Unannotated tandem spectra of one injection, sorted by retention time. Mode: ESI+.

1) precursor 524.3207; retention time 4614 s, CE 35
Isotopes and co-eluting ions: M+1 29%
- (451.024,13%)
- (457.901,23%)
- (464.470,14%)
- (466.418,13%)
- (468.477,18%)
- (480.671,16%)
- (489.312,100%)
- (495.291,15%)
- (505.321,39%)
- (506.314,72%)

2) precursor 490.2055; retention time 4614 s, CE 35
- (146.978,21%)
- (215.128,20%)
- (221.040,21%)
- (233.127,19%)
- (251.172,23%)
- (289.220,14%)
- (325.298,100%)
- (326.266,17%)
- (471.310,77%)
- (472.408,22%)

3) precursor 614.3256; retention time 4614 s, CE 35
- (335.253,31%)
- (395.108,18%)
- (470.774,19%)
- (567.519,18%)
- (569.515,16%)
- (581.465,16%)
- (595.641,100%)
- (596.451,50%)
- (597.636,17%)
- (600.863,15%)

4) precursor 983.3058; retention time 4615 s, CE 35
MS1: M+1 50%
- (599.192,31%)
- (619.498,33%)
- (644.358,72%)
- (653.632,30%)
- (659.842,86%)
- (815.047,46%)
- (831.524,37%)
- (848.622,31%)
- (879.613,72%)
- (964.810,100%)

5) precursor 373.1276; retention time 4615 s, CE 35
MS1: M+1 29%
- (150.851,14%)
- (161.137,23%)
- (165.078,31%)
- (183.078,35%)
- (187.076,70%)
- (205.127,100%)
- (232.944,14%)
- (326.297,14%)
- (327.269,14%)
- (355.295,45%)

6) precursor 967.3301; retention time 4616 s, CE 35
- (397.322,15%)
- (623.596,16%)
- (646.212,21%)
- (789.693,19%)
- (815.042,19%)
- (832.750,14%)
- (917.818,14%)
- (928.781,31%)
- (948.545,100%)
- (949.657,36%)

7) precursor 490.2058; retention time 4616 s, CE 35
- (146.974,22%)
- (215.131,21%)
- (221.096,22%)
- (233.172,18%)
- (251.186,19%)
- (289.297,16%)
- (325.268,100%)
- (326.310,17%)
- (471.379,91%)
- (472.361,17%)

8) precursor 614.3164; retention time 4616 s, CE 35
- (271.277,30%)
- (303.350,17%)
- (381.239,32%)
- (441.654,21%)
- (495.746,26%)
- (553.610,16%)
- (570.323,18%)
- (578.999,20%)
- (595.500,100%)
- (596.307,65%)

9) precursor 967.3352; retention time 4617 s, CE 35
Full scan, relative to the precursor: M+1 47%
- (527.211,31%)
- (570.571,21%)
- (624.541,21%)
- (704.525,20%)
- (773.725,30%)
- (804.541,28%)
- (846.973,31%)
- (930.137,28%)
- (934.960,33%)
- (948.755,100%)

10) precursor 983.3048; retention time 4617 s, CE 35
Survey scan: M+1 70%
- (626.003,82%)
- (627.639,80%)
- (654.610,100%)
- (732.615,59%)
- (745.695,64%)
- (772.763,61%)
- (820.449,100%)
- (835.526,74%)
- (938.288,76%)
- (959.966,72%)

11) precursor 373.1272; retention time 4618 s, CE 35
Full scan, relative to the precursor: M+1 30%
- (132.979,13%)
- (161.064,16%)
- (165.095,30%)
- (182.962,25%)
- (187.098,56%)
- (205.017,100%)
- (327.188,11%)
- (341.145,8%)
- (354.356,28%)
- (355.254,56%)

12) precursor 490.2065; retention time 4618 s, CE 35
- (146.961,22%)
- (215.183,22%)
- (221.074,23%)
- (233.159,19%)
- (251.181,25%)
- (289.235,18%)
- (325.280,100%)
- (326.362,16%)
- (471.356,97%)
- (472.445,27%)

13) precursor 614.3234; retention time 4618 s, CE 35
- (335.381,43%)
- (429.200,18%)
- (521.657,27%)
- (555.672,27%)
- (557.897,17%)
- (569.711,18%)
- (578.422,14%)
- (595.430,62%)
- (596.534,100%)
- (597.510,14%)

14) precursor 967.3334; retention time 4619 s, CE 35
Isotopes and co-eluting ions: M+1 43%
- (580.272,28%)
- (593.004,52%)
- (624.969,29%)
- (820.904,39%)
- (851.710,53%)
- (852.404,31%)
- (905.292,24%)
- (934.407,36%)
- (948.486,100%)
- (949.432,62%)

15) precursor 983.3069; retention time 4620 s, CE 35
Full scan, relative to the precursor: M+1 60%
- (432.452,15%)
- (529.478,17%)
- (655.105,39%)
- (717.141,16%)
- (794.193,15%)
- (821.715,33%)
- (926.575,17%)
- (951.989,15%)
- (964.615,100%)
- (965.617,22%)

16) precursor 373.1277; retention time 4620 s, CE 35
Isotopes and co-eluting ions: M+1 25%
- (132.949,14%)
- (161.113,15%)
- (165.077,41%)
- (183.050,33%)
- (187.048,74%)
- (205.037,100%)
- (233.090,8%)
- (327.113,14%)
- (337.387,8%)
- (355.213,52%)

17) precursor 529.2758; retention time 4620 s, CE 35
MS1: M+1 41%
- (365.281,100%)
- (366.305,35%)

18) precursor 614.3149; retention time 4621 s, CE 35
- (237.202,18%)
- (313.325,19%)
- (335.253,23%)
- (462.354,33%)
- (463.427,18%)
- (537.325,22%)
- (568.282,18%)
- (569.810,31%)
- (595.504,74%)
- (596.542,100%)

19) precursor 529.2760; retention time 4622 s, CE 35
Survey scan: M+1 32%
- (365.299,100%)
- (366.279,47%)
- (455.261,2%)

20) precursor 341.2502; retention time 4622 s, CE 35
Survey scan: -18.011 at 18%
- (109.026,2%)
- (120.987,3%)
- (135.051,4%)
- (231.175,2%)
- (247.235,6%)
- (305.276,2%)
- (323.238,100%)

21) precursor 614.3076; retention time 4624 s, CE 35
- (335.255,15%)
- (428.966,17%)
- (479.580,15%)
- (541.331,19%)
- (554.564,15%)
- (568.186,23%)
- (581.863,26%)
- (595.460,100%)
- (596.464,56%)
- (597.816,17%)

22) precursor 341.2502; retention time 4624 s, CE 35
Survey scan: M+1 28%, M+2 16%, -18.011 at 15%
- (120.950,3%)
- (135.114,3%)
- (147.016,2%)
- (217.157,2%)
- (231.174,2%)
- (247.192,6%)
- (305.343,4%)
- (323.334,100%)

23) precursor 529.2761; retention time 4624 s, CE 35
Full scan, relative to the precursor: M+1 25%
- (365.281,100%)
- (366.290,34%)

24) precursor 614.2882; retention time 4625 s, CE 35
- (488.696,30%)
- (512.224,39%)
- (551.338,31%)
- (566.358,23%)
- (567.348,34%)
- (568.175,56%)
- (581.393,23%)
- (595.570,100%)
- (596.590,57%)
- (597.401,42%)

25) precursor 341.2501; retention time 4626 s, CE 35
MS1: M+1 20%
- (109.081,2%)
- (121.072,3%)
- (135.128,3%)
- (147.018,2%)
- (149.136,3%)
- (161.081,2%)
- (247.274,6%)
- (305.258,3%)
- (323.226,100%)

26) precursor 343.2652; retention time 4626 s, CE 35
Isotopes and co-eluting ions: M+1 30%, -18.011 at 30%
- (307.264,5%)
- (324.389,12%)
- (325.301,100%)

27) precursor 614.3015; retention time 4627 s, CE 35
- (307.245,30%)
- (341.286,26%)
- (477.425,32%)
- (497.609,26%)
- (555.062,36%)
- (564.491,40%)
- (568.229,50%)
- (577.846,45%)
- (595.507,100%)
- (596.461,63%)

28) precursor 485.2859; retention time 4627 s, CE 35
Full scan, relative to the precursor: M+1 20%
- (323.288,25%)
- (375.123,17%)
- (394.719,25%)
- (439.168,29%)
- (439.851,17%)
- (442.782,34%)
- (449.166,34%)
- (466.784,80%)
- (467.558,100%)
- (476.680,33%)

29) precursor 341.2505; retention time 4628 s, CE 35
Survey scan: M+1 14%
- (307.297,4%)
- (325.263,100%)

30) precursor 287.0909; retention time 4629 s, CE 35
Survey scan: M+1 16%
- (201.012,3%)
- (203.005,100%)

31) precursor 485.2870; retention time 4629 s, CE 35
- (411.326,30%)
- (415.834,18%)
- (423.103,17%)
- (424.895,22%)
- (441.395,18%)
- (450.371,16%)
- (456.439,16%)
- (466.467,32%)
- (467.269,100%)
- (475.956,28%)

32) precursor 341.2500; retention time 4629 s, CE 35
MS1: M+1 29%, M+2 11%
- (307.337,4%)
- (325.317,100%)

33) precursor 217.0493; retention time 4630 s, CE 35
- (161.005,3%)
- (173.019,14%)
- (189.045,10%)
- (199.153,4%)
- (202.009,100%)

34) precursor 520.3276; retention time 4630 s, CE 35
- (184.003,29%)
- (185.108,11%)
- (186.136,3%)
- (335.281,22%)
- (422.425,5%)
- (501.390,100%)
- (502.430,59%)

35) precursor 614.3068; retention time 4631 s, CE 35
- (307.064,55%)
- (353.189,28%)
- (369.202,19%)
- (497.310,24%)
- (525.810,18%)
- (573.748,17%)
- (578.268,23%)
- (581.517,16%)
- (595.366,100%)
- (596.415,90%)

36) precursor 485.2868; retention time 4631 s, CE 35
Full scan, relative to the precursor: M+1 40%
- (311.285,21%)
- (327.310,17%)
- (342.255,21%)
- (351.382,30%)
- (426.080,23%)
- (449.121,14%)
- (455.219,14%)
- (467.318,100%)
- (475.871,30%)
- (476.694,13%)

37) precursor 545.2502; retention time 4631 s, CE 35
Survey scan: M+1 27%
- (421.430,18%)
- (454.409,14%)
- (456.762,20%)
- (486.688,20%)
- (500.525,20%)
- (501.416,34%)
- (523.698,31%)
- (527.561,100%)
- (528.497,34%)
- (529.192,26%)

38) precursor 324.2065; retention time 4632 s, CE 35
- (212.133,3%)
- (268.161,100%)

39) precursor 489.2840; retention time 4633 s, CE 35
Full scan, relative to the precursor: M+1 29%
- (147.054,14%)
- (215.179,16%)
- (221.120,12%)
- (233.107,11%)
- (251.258,23%)
- (269.188,5%)
- (289.216,11%)
- (307.196,9%)
- (325.340,100%)
- (471.313,53%)

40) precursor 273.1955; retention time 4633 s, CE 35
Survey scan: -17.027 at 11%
- (143.984,100%)
- (160.987,63%)
- (255.044,2%)
- (256.229,33%)

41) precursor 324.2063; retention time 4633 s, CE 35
- (212.118,4%)
- (268.153,100%)

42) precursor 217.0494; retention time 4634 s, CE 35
- (161.025,4%)
- (173.113,14%)
- (188.946,13%)
- (199.151,4%)
- (201.981,100%)

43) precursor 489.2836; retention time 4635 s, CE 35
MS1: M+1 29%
- (146.947,17%)
- (215.178,18%)
- (221.125,12%)
- (233.257,12%)
- (251.240,22%)
- (269.106,6%)
- (289.332,10%)
- (307.323,5%)
- (325.336,100%)
- (471.297,48%)

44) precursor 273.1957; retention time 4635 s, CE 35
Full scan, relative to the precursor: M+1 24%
- (144.013,100%)
- (161.077,68%)
- (256.236,35%)

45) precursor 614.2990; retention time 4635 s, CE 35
- (307.107,59%)
- (353.185,46%)
- (413.222,30%)
- (567.379,36%)
- (577.342,31%)
- (579.444,31%)
- (595.567,100%)
- (596.447,71%)
- (597.406,29%)
- (604.849,35%)

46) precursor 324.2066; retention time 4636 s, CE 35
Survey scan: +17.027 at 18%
- (212.119,3%)
- (268.167,100%)

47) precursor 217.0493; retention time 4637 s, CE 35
- (145.024,2%)
- (160.993,4%)
- (173.107,13%)
- (188.970,11%)
- (199.009,3%)
- (201.975,100%)

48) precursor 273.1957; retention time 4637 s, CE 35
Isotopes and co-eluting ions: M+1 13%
- (144.024,100%)
- (161.063,72%)
- (256.168,36%)

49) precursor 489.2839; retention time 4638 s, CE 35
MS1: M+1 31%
- (147.052,14%)
- (215.199,16%)
- (221.154,9%)
- (233.230,12%)
- (251.148,29%)
- (269.200,6%)
- (289.248,8%)
- (307.305,7%)
- (325.264,100%)
- (471.305,47%)

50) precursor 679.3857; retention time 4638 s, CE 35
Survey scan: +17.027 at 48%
- (349.045,32%)
- (367.194,41%)
- (481.302,32%)
- (529.289,22%)
- (534.155,23%)
- (542.559,24%)
- (591.491,31%)
- (632.974,19%)
- (660.572,54%)
- (661.544,100%)

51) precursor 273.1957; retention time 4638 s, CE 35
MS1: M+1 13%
- (144.012,83%)
- (145.017,100%)
- (160.976,51%)
- (162.075,67%)
- (256.161,14%)
- (257.187,53%)

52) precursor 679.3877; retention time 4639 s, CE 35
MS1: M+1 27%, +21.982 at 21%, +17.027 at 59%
- (352.061,53%)
- (385.272,37%)
- (386.266,30%)
- (534.460,39%)
- (545.508,46%)
- (619.342,45%)
- (633.387,53%)
- (635.421,36%)
- (660.947,94%)
- (661.692,100%)

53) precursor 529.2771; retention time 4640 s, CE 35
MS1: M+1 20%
- (365.288,100%)
- (455.277,3%)
- (511.389,2%)

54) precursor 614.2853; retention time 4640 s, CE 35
- (307.132,41%)
- (448.144,14%)
- (475.397,15%)
- (515.414,16%)
- (568.490,26%)
- (578.258,17%)
- (587.286,22%)
- (595.463,100%)
- (596.398,60%)
- (598.395,23%)

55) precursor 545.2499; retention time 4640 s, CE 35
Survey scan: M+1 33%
- (256.159,24%)
- (273.204,63%)
- (383.280,31%)
- (421.148,22%)
- (491.380,22%)
- (499.149,23%)
- (509.267,27%)
- (526.658,55%)
- (527.451,100%)
- (536.435,21%)

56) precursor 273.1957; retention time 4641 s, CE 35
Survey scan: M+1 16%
- (143.996,100%)
- (145.036,99%)
- (161.064,66%)
- (162.086,68%)
- (256.312,28%)
- (257.174,55%)

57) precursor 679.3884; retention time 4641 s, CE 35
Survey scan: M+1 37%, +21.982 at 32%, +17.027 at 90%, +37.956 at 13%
- (367.295,89%)
- (385.415,58%)
- (386.286,53%)
- (507.349,43%)
- (534.380,100%)
- (616.806,42%)
- (633.387,33%)
- (651.520,58%)
- (660.521,56%)
- (661.396,69%)

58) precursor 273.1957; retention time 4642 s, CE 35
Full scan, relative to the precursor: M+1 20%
- (144.004,77%)
- (145.003,100%)
- (160.966,47%)
- (162.084,71%)
- (256.206,7%)
- (257.189,66%)

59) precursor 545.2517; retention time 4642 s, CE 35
- (273.202,100%)
- (361.344,13%)
- (383.328,12%)
- (471.504,13%)
- (485.397,11%)
- (501.456,12%)
- (509.396,12%)
- (517.352,10%)
- (526.480,18%)
- (527.464,71%)

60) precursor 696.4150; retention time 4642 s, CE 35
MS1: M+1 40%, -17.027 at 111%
- (308.384,21%)
- (355.217,27%)
- (551.335,25%)
- (578.144,33%)
- (622.748,21%)
- (660.728,20%)
- (668.469,24%)
- (677.460,100%)
- (678.359,58%)
- (679.415,36%)

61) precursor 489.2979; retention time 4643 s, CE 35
- (146.939,9%)
- (215.208,10%)
- (221.146,7%)
- (233.265,12%)
- (251.205,23%)
- (269.168,6%)
- (289.314,5%)
- (307.293,3%)
- (325.342,100%)
- (471.254,32%)

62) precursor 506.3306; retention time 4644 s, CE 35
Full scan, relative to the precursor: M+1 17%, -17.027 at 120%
- (327.124,59%)
- (425.028,15%)
- (448.457,15%)
- (463.074,18%)
- (470.422,33%)
- (471.386,87%)
- (487.752,22%)
- (488.476,100%)
- (489.543,16%)
- (497.266,21%)

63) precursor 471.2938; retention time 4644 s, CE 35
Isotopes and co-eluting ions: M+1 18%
- (217.170,21%)
- (235.288,15%)
- (309.257,100%)
- (325.128,12%)
- (343.315,11%)
- (361.360,10%)
- (417.389,35%)
- (430.097,12%)
- (435.346,31%)
- (453.397,50%)

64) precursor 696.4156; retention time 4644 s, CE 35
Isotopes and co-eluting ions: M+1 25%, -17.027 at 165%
- (196.014,26%)
- (392.411,35%)
- (438.139,20%)
- (568.053,18%)
- (594.082,24%)
- (594.751,23%)
- (661.255,18%)
- (664.503,17%)
- (677.620,100%)
- (678.585,42%)

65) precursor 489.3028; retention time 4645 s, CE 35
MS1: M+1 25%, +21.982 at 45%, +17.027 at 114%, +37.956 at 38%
- (146.962,14%)
- (215.175,12%)
- (221.169,8%)
- (233.193,8%)
- (251.234,24%)
- (269.125,5%)
- (307.223,7%)
- (325.331,100%)
- (359.381,6%)
- (471.297,35%)

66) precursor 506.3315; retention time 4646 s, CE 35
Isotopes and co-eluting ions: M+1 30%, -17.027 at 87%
- (288.092,21%)
- (327.211,70%)
- (448.507,25%)
- (470.779,32%)
- (471.479,100%)
- (487.566,41%)
- (488.454,89%)
- (489.268,35%)
- (492.175,14%)
- (497.905,27%)

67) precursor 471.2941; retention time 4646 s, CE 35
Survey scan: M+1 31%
- (217.129,21%)
- (235.194,17%)
- (309.327,100%)
- (325.200,11%)
- (343.291,14%)
- (379.334,8%)
- (417.302,34%)
- (430.110,8%)
- (435.420,24%)
- (453.240,48%)

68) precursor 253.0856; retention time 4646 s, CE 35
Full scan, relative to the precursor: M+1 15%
- (128.976,21%)
- (150.966,100%)
- (167.140,7%)
- (175.024,8%)
- (197.103,10%)
- (211.028,7%)
- (217.103,11%)
- (225.213,19%)
- (235.115,27%)
- (238.098,15%)

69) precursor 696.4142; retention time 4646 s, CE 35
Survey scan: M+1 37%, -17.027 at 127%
- (337.261,37%)
- (356.435,41%)
- (456.948,25%)
- (523.709,28%)
- (537.639,28%)
- (660.615,39%)
- (677.679,100%)
- (678.578,96%)
- (679.281,59%)
- (680.148,43%)

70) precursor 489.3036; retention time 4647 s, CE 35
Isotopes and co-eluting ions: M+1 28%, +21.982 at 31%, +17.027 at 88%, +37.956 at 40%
- (147.062,11%)
- (215.172,9%)
- (221.142,7%)
- (233.177,12%)
- (251.221,24%)
- (269.121,5%)
- (289.300,5%)
- (325.286,100%)
- (359.294,4%)
- (471.427,31%)

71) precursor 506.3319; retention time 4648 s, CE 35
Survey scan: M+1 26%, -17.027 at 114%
- (327.285,24%)
- (328.403,7%)
- (385.342,6%)
- (435.461,6%)
- (460.528,12%)
- (465.406,10%)
- (471.280,100%)
- (488.253,58%)
- (489.143,29%)
- (497.275,41%)

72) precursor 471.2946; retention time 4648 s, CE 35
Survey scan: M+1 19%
- (217.149,22%)
- (235.160,14%)
- (309.265,100%)
- (325.211,15%)
- (343.257,13%)
- (361.372,9%)
- (379.315,9%)
- (417.316,32%)
- (435.348,26%)
- (453.253,40%)

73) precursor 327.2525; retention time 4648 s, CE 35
- (128.988,4%)
- (213.128,5%)
- (217.233,19%)
- (235.123,35%)
- (237.151,4%)
- (249.225,8%)
- (250.898,16%)
- (253.211,4%)
- (291.264,4%)
- (309.233,100%)

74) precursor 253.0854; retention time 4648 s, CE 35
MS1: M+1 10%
- (129.035,13%)
- (150.961,100%)
- (152.032,8%)
- (176.809,7%)
- (179.111,9%)
- (185.141,7%)
- (197.117,10%)
- (225.141,14%)
- (235.093,39%)
- (238.105,24%)

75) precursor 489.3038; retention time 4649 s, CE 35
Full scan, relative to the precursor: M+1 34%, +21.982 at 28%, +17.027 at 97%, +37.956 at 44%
- (146.984,11%)
- (215.167,13%)
- (221.068,7%)
- (233.206,10%)
- (251.171,24%)
- (289.311,8%)
- (307.263,7%)
- (325.291,100%)
- (359.258,12%)
- (471.282,38%)

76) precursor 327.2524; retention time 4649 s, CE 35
- (129.004,5%)
- (213.145,7%)
- (217.134,21%)
- (227.219,4%)
- (235.189,42%)
- (237.099,4%)
- (250.935,15%)
- (253.187,5%)
- (291.356,4%)
- (309.310,100%)

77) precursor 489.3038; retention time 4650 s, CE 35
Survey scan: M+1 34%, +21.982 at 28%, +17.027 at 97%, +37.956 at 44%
- (221.012,14%)
- (251.216,24%)
- (252.233,26%)
- (269.237,10%)
- (325.266,100%)
- (326.297,92%)
- (359.671,15%)
- (471.528,26%)
- (472.350,43%)
- (473.362,9%)

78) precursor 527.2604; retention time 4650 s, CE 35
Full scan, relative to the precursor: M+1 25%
- (275.037,15%)
- (291.352,17%)
- (293.096,18%)
- (351.146,50%)
- (353.432,15%)
- (446.473,19%)
- (473.678,19%)
- (508.472,34%)
- (509.328,100%)
- (517.912,26%)

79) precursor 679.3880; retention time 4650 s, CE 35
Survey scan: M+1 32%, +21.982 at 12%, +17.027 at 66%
- (367.977,34%)
- (509.518,36%)
- (549.271,41%)
- (565.362,47%)
- (581.176,41%)
- (609.321,38%)
- (635.584,99%)
- (642.556,34%)
- (661.601,100%)
- (662.292,59%)

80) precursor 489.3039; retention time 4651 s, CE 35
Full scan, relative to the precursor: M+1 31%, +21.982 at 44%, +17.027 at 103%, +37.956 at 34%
- (147.103,8%)
- (215.193,13%)
- (221.086,5%)
- (233.212,9%)
- (251.252,24%)
- (269.003,5%)
- (289.316,8%)
- (307.310,6%)
- (325.325,100%)
- (471.290,34%)

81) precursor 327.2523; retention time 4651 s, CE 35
- (129.078,4%)
- (213.125,6%)
- (217.165,17%)
- (227.107,6%)
- (235.226,38%)
- (249.066,6%)
- (250.965,15%)
- (253.172,6%)
- (291.267,5%)
- (309.299,100%)

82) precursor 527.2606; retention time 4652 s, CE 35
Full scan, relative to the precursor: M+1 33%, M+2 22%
- (275.173,43%)
- (350.970,34%)
- (366.847,31%)
- (395.179,23%)
- (409.064,15%)
- (467.301,15%)
- (471.400,15%)
- (494.601,17%)
- (508.391,25%)
- (509.385,100%)

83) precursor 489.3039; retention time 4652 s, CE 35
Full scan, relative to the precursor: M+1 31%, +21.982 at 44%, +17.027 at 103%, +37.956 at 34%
- (215.174,12%)
- (216.187,10%)
- (221.037,11%)
- (233.190,14%)
- (251.190,13%)
- (252.225,19%)
- (325.210,64%)
- (326.281,100%)
- (471.430,26%)
- (472.381,71%)

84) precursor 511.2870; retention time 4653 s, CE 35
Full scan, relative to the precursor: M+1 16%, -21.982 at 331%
- (184.974,27%)
- (203.104,100%)
- (259.175,85%)
- (359.367,21%)
- (384.914,18%)
- (407.364,19%)
- (455.264,19%)
- (493.400,88%)
- (501.709,22%)
- (502.401,19%)

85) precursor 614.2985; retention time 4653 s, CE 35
- (325.342,30%)
- (341.247,28%)
- (484.364,25%)
- (568.013,45%)
- (581.647,26%)
- (583.377,25%)
- (590.728,24%)
- (595.323,100%)
- (596.347,95%)
- (605.019,46%)

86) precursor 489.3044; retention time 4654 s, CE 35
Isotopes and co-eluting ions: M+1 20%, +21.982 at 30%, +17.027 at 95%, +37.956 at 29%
- (215.186,14%)
- (233.099,14%)
- (251.294,24%)
- (252.138,15%)
- (289.351,11%)
- (308.214,15%)
- (325.211,70%)
- (326.343,100%)
- (471.496,40%)
- (472.340,95%)

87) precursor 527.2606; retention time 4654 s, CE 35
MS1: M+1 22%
- (275.249,36%)
- (351.118,41%)
- (359.101,21%)
- (371.292,23%)
- (379.241,21%)
- (470.260,20%)
- (481.336,22%)
- (508.520,51%)
- (509.291,100%)
- (517.594,20%)

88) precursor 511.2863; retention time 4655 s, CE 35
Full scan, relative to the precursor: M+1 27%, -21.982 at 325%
- (185.035,33%)
- (203.180,100%)
- (259.186,64%)
- (275.340,18%)
- (349.347,73%)
- (428.482,29%)
- (475.354,18%)
- (492.299,32%)
- (493.278,98%)
- (495.544,18%)

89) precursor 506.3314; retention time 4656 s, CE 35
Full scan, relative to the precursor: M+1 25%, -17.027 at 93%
- (195.082,13%)
- (363.092,8%)
- (415.343,15%)
- (433.122,11%)
- (449.449,14%)
- (461.420,12%)
- (475.998,9%)
- (489.219,100%)
- (497.771,11%)
- (498.398,10%)

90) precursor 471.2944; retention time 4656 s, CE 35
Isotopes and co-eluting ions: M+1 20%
- (217.168,25%)
- (218.131,14%)
- (235.082,21%)
- (309.197,100%)
- (310.365,71%)
- (417.286,16%)
- (418.311,34%)
- (436.387,27%)
- (453.325,30%)
- (454.326,38%)

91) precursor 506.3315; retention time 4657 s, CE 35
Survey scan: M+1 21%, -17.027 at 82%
- (353.138,8%)
- (415.369,23%)
- (433.411,8%)
- (465.781,8%)
- (471.189,7%)
- (472.366,32%)
- (479.013,7%)
- (489.295,100%)
- (497.871,27%)
- (498.591,9%)

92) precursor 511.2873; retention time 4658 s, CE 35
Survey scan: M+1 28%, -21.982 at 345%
- (184.865,21%)
- (202.966,78%)
- (259.150,75%)
- (349.334,42%)
- (423.358,29%)
- (447.413,22%)
- (465.212,25%)
- (492.591,50%)
- (493.412,100%)
- (494.554,19%)

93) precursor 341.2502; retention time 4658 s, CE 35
- (120.961,3%)
- (135.087,4%)
- (147.024,2%)
- (149.063,3%)
- (217.134,2%)
- (231.181,2%)
- (247.211,6%)
- (281.314,3%)
- (305.212,3%)
- (323.245,100%)

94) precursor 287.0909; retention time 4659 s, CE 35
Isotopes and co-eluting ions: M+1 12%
- (201.016,3%)
- (202.955,100%)
- (215.058,2%)

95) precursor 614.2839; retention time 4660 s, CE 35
- (341.230,17%)
- (450.196,18%)
- (476.987,17%)
- (521.402,26%)
- (556.351,32%)
- (567.517,17%)
- (582.454,32%)
- (594.879,27%)
- (595.539,59%)
- (596.484,100%)

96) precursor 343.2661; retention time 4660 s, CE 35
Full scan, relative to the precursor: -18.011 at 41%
- (307.297,4%)
- (314.378,4%)
- (325.296,100%)

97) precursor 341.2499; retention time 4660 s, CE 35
- (109.072,2%)
- (120.989,3%)
- (135.108,4%)
- (147.036,3%)
- (149.030,3%)
- (231.150,2%)
- (247.275,6%)
- (305.305,3%)
- (323.262,100%)

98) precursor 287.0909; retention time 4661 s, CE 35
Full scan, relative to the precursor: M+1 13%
- (201.085,3%)
- (202.951,100%)

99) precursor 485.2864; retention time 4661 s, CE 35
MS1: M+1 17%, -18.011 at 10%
- (277.030,28%)
- (340.187,23%)
- (393.171,30%)
- (399.187,29%)
- (425.196,22%)
- (449.336,37%)
- (466.790,69%)
- (467.496,100%)
- (468.824,20%)
- (476.308,23%)

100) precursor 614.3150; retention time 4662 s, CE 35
- (341.258,19%)
- (441.329,16%)
- (447.141,12%)
- (515.106,14%)
- (539.668,13%)
- (568.352,19%)
- (577.662,23%)
- (581.313,16%)
- (595.509,100%)
- (596.504,62%)

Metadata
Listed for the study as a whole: Petroselinum crispum, blank sample
Acquired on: LTQ-FT (Thermo Fisher Scientific)
Run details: treatment: cultivation shelf grown; tissue: shoot; organism: Petroselinum crispum; cultivar: Paramount
Study: LC-MS analysis of parsley
